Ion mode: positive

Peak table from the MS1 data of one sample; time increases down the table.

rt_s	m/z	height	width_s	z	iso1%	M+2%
982	129.988	9.1e0	7	-	-	-
982	552.546	4.4e1	4	-	-	-
982	534.503	3.8e1	29	-	-	-
982	565.558	3.1e1	5	-	-	-
982	184.991	3.1e1	6	-	-	-
982	623.644	3.0e1	4	-	-	-
982	599.512	1.9e1	4	-	-	-
982	720.728	1.8e1	3	-	-	-
983	631.579	3.4e1	11	-	-	-
983	589.540	3.4e1	6	-	-	-
983	659.620	3.0e1	10	-	-	-
983	102.089	2.1e1	4	-	-	-
983	541.555	1.7e1	6	-	-	-
983	100.014	1.1e1	6	-	-	-
983	638.647	4.7e1	4	-	-	-
983	595.593	4.4e1	10	-	-	-
983	146.984	4.1e1	17	-	-	-
983	660.650	3.8e1	7	-	-	-
983	539.534	2.9e1	9	-	-	-
983	520.484	2.9e1	17	-	-	-
984	618.592	4.6e1	7	-	-	-
984	102.130	3.6e1	12	-	-	-
984	672.637	3.2e1	11	-	-	-
984	565.550	3.0e1	3	-	-	-
984	704.703	1.7e1	4	-	-	-
984	226.961	8.1e0	3	-	-	-
984	574.531	3.4e1	8	-	-	-
984	549.513	3.2e1	4	-	-	-
984	184.988	2.9e1	11	-	-	-
984	572.515	2.7e1	5	-	-	-
984	508.487	2.7e1	4	-	-	-
984	558.534	1.7e1	3	-	-	-
984	495.487	1.1e1	7	-	-	-
984	754.722	8.1e0	4	-	-	-
985	639.649	2.2e1	8	-	-	-
985	111.522	1.8e1	4	-	-	-
985	712.667	1.5e1	4	-	-	-
985	483.479	1.5e1	3	-	-	-
985	517.441	1.2e1	6	-	-	-
985	186.988	1.0e1	3	-	-	-
985	562.531	4.4e1	5	-	-	-
985	182.194	3.4e1	11	-	-	-
985	657.590	2.4e1	6	-	-	-
985	492.466	1.6e1	10	-	-	-
985	570.447	1.4e1	8	-	-	-
985	490.435	1.1e1	6	-	-	-
985	527.433	9.3e0	3	-	-	-
985	147.936	9.1e0	8	-	-	-
986	579.569	3.8e1	11	-	-	-
986	649.654	3.0e1	3	-	-	-
986	688.674	2.9e1	3	-	-	-
986	586.539	2.8e1	3	-	-	-
986	103.959	2.7e1	24	-	-	-
986	570.596	2.5e1	3	-	-	-
986	560.511	2.4e1	7	-	-	-
986	615.569	2.4e1	4	-	-	-
986	750.675	1.6e1	3	-	-	-
986	609.624	2.9e1	6	-	-	-
986	661.640	2.8e1	15	-	-	-
986	561.505	2.8e1	3	-	-	-
986	626.201	1.9e1	7	-	-	-
986	700.691	1.7e1	4	-	-	-
986	732.732	1.3e1	4	-	-	-
986	223.993	1.1e1	6	-	-	-
986	477.430	7.1e0	2	-	-	-
987	546.504	2.4e1	2	-	-	-
987	525.517	2.2e1	3	-	-	-
987	591.568	3.9e1	7	-	-	-
987	692.681	3.4e1	5	-	-	-
987	558.496	2.4e1	4	-	-	-
987	571.507	2.3e1	3	-	-	-
988	579.555	4.2e1	8	-	-	-
988	624.658	2.8e1	4	-	-	-
988	688.667	2.6e1	3	-	-	-
988	482.474	1.9e1	6	-	-	-
988	613.186	1.8e1	4	-	-	-
988	102.083	1.5e1	4	-	-	-
988	528.557	1.5e1	4	-	-	-
988	105.956	1.5e1	5	-	-	-
988	568.582	5.0e1	10	-	-	-
988	619.590	3.3e1	12	-	-	-
989	611.192	4.7e1	8	-	-	-
989	576.549	4.7e1	11	-	-	-
989	552.544	4.6e1	9	-	-	-
989	632.614	4.4e1	10	-	-	-
989	593.583	4.4e1	5	-	-	-
989	146.983	4.1e1	35	-	-	-
989	624.209	2.7e1	5	-	-	-
989	601.538	2.3e1	6	-	-	-
989	494.473	1.8e1	7	-	-	-
989	563.532	3.4e1	13	-	-	-
989	629.575	3.0e1	4	-	-	-
989	136.024	3.0e1	18	-	-	-
989	545.483	2.1e1	6	-	-	-
989	583.620	2.1e1	4	-	-	-
989	493.455	1.8e1	4	-	-	-
989	584.613	1.8e1	3	-	-	-
989	571.612	1.1e1	4	-	-	-
989	301.159	1.1e1	5	-	-	-
989	501.427	1.1e1	5	-	-	-
990	554.566	4.5e1	12	-	-	-
990	591.558	3.9e1	2	-	-	-
990	612.195	3.4e1	10	-	-	-
990	574.520	3.0e1	8	-	-	-
990	553.549	3.0e1	8	-	-	-
990	139.993	2.6e1	5	-	-	-
990	599.525	2.6e1	7	-	-	-
990	601.561	2.6e1	4	-	-	-
990	700.658	2.2e1	3	-	-	-
990	507.472	1.8e1	6	-	-	-
990	339.354	1.7e1	3	-	-	-
990	105.961	1.5e1	6	-	-	-
990	391.280	1.4e1	4	-	-	-
990	111.520	1.1e1	10	-	-	-
990	618.603	5.0e1	3	-	-	-
990	562.535	3.8e1	5	-	-	-
990	536.515	3.7e1	13	-	-	-
990	577.550	3.4e1	8	-	-	-
990	684.653	2.6e1	3	-	-	-
990	712.685	1.7e1	9	-	-	-
990	215.128	1.3e1	7	-	-	-
990	927.239	7.1e0	4	-	-	-
991	560.519	2.7e1	8	-	-	-
991	217.106	2.1e1	10	-	-	-
991	324.334	1.6e1	5	-	-	-
991	662.664	4.9e1	4	-	-	-
991	616.576	3.8e1	8	-	-	-
991	273.171	3.6e1	9	-	-	-
991	686.650	2.7e1	5	-	-	-
991	508.497	2.6e1	4	-	-	-
991	624.543	1.8e1	5	-	-	-
991	683.611	9.9e0	5	-	-	-
992	635.641	2.5e1	5	-	-	-
992	149.935	9.1e0	6	-	-	-
992	588.550	3.5e1	13	-	-	-
993	674.666	3.2e1	12	-	-	-
993	650.674	2.8e1	4	-	-	-
993	624.216	2.2e1	3	-	-	-
993	243.892	1.8e1	5	-	-	-
993	555.571	1.7e1	4	-	-	-
993	497.471	1.5e1	7	-	-	-
993	590.566	4.8e1	12	-	-	-
993	542.560	1.9e1	5	-	-	-
993	520.485	1.9e1	4	-	-	-
993	464.427	7.1e0	3	-	-	-
994	550.528	4.3e1	11	-	-	-
994	576.544	4.3e1	11	-	-	-
994	619.598	3.5e1	11	-	-	-
994	406.334	3.1e1	10	-	-	-
994	591.571	3.1e1	4	-	-	-
994	645.619	2.3e1	8	-	-	-
994	339.358	1.4e1	5	-	-	-
994	142.998	8.1e0	5	-	-	-
994	666.672	3.4e1	8	-	-	-
994	103.958	2.7e1	35	-	-	-
994	530.470	1.3e1	6	-	-	-
994	729.615	1.0e1	3	-	-	-
995	587.528	2.8e1	8	-	-	-
995	728.688	2.0e1	4	-	-	-
995	596.608	4.8e1	9	-	-	-
995	623.619	2.9e1	5	-	-	-
995	673.631	2.6e1	5	-	-	-
995	170.096	1.6e1	3	-	-	-
996	621.601	3.7e1	9	-	-	-
996	605.573	3.6e1	6	-	-	-
996	650.650	3.4e1	2	-	-	-
996	642.588	2.9e1	3	-	-	-
996	520.474	2.2e1	4	-	-	-
996	521.474	2.1e1	3	-	-	-
996	100.511	1.4e1	6	-	-	-
996	527.430	1.2e1	4	-	-	-
996	105.955	1.1e1	7	-	-	-
996	551.438	7.1e0	5	-	-	-
996	562.537	3.5e1	6	-	-	-
996	617.576	3.0e1	8	-	-	-
996	663.667	2.4e1	4	-	-	-
996	612.546	1.9e1	4	-	-	-
996	184.989	1.8e1	5	-	-	-
996	669.611	1.5e1	6	-	-	-
996	750.669	1.1e1	5	-	-	-
997	102.129	4.2e1	16	-	-	-
997	660.634	3.7e1	10	-	-	-
997	643.577	2.3e1	5	-	-	-
997	569.470	1.1e1	5	-	-	-
997	509.489	2.0e1	5	-	-	-
997	112.088	1.9e1	10	-	-	-
997	503.425	1.4e1	11	-	-	-
997	226.955	1.4e1	4	-	-	-
998	630.603	4.2e1	7	-	-	-
998	616.584	3.5e1	3	-	-	-
998	539.535	2.2e1	5	-	-	-
998	183.193	7.0e0	5	-	-	-
999	646.637	3.3e1	3	-	-	-
999	603.546	3.3e1	5	-	-	-
999	637.642	2.4e1	3	-	-	-
999	547.492	2.2e1	8	-	-	-
999	452.412	1.2e1	3	-	-	-
999	265.972	1.2e1	6	-	-	-
999	338.341	3.5e1	5	-	-	-
999	629.587	2.4e1	4	-	-	-
